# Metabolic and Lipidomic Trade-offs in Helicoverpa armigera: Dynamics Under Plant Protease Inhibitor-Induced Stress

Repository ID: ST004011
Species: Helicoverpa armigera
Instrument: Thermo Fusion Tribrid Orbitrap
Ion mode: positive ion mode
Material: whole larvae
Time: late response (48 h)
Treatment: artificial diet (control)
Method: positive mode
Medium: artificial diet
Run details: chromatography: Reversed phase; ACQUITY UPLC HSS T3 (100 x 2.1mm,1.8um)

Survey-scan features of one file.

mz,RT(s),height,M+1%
197.081,830,3.8e5,-
638.608,830,1.7e5,61
912.816,830,1.1e5,-
441.300,830,1.0e5,-
591.441,830,9.1e4,-
523.378,830,8.2e4,-
394.352,830,8.2e4,-
766.670,832,2.7e5,55
928.796,832,1.8e5,-
697.653,832,1.7e5,-
645.488,832,1.6e5,-
885.598,832,1.5e5,-
203.162,832,1.5e5,-
535.378,832,1.3e5,-
826.672,832,1.3e5,-
1030.902,832,1.2e5,58
203.165,832,1.1e5,-
575.504,832,1.0e5,-
203.413,832,9.6e4,-
399.253,832,8.7e4,-
866.723,832,6.5e4,-
203.416,832,5.8e4,-
840.687,834,4.3e5,-
855.705,834,1.9e5,-
802.691,834,1.8e5,52
812.713,834,1.7e5,-
603.441,834,1.3e5,-
467.315,834,1.2e5,-
857.761,834,1.1e5,-
913.718,834,1.1e5,-
509.363,834,1.0e5,-
847.723,834,8.6e4,-
584.473,834,7.7e4,-
671.503,834,7.7e4,-
577.869,834,5.9e4,-
712.645,835,9.2e5,43
881.721,835,7.4e5,67
738.661,835,7.1e5,43
814.633,835,3.8e5,-
833.584,835,3.5e5,67
722.666,835,3.2e5,38
907.736,835,3.0e5,82
843.704,835,3.0e5,53
938.832,835,2.3e5,-
962.838,835,2.0e5,89
856.708,835,1.9e5,-
840.708,835,1.5e5,78
1004.885,835,1.3e5,-
577.425,835,1.2e5,-
815.696,835,1.1e5,-
717.601,835,1.1e5,-
777.677,835,1.0e5,-
822.634,835,1.0e5,66
725.648,835,8.0e4,-
666.676,835,7.9e4,-
956.829,835,7.4e4,-
730.670,835,7.2e4,-
897.694,835,7.1e4,-
322.295,835,6.1e4,-
994.819,835,6.1e4,-
452.394,835,5.7e4,-
834.719,837,5.6e5,57
769.632,837,2.9e5,41
800.713,837,1.4e5,-
921.312,837,1.3e5,-
869.682,837,7.9e4,-
555.856,837,6.1e4,-
885.695,839,2.5e5,81
489.314,839,1.7e5,-
981.281,839,1.5e5,89
438.379,839,1.3e5,-
821.662,841,4.5e5,48
828.708,841,2.2e5,-
865.692,841,2.1e5,46
795.647,841,1.4e5,-
778.608,841,1.1e5,-
1055.878,841,1.1e5,-
831.694,841,1.0e5,-
881.801,841,8.6e4,-
980.713,841,5.1e4,-
937.727,843,5.4e5,70
963.722,843,5.1e5,58
222.694,843,3.2e5,-
577.519,843,2.4e5,-
989.738,843,2.4e5,60
1028.861,843,2.1e5,73
222.697,843,1.9e5,-
222.944,843,1.8e5,-
617.514,843,1.8e5,-
714.653,843,1.7e5,-
953.695,843,1.7e5,59
1032.917,843,1.6e5,-
229.197,843,1.6e5,-
229.448,843,1.1e5,-
591.498,843,9.7e4,-
740.465,843,5.9e4,-
890.730,845,8.7e5,50
911.710,845,8.6e5,67
890.740,845,7.1e5,-
852.766,845,6.8e5,49
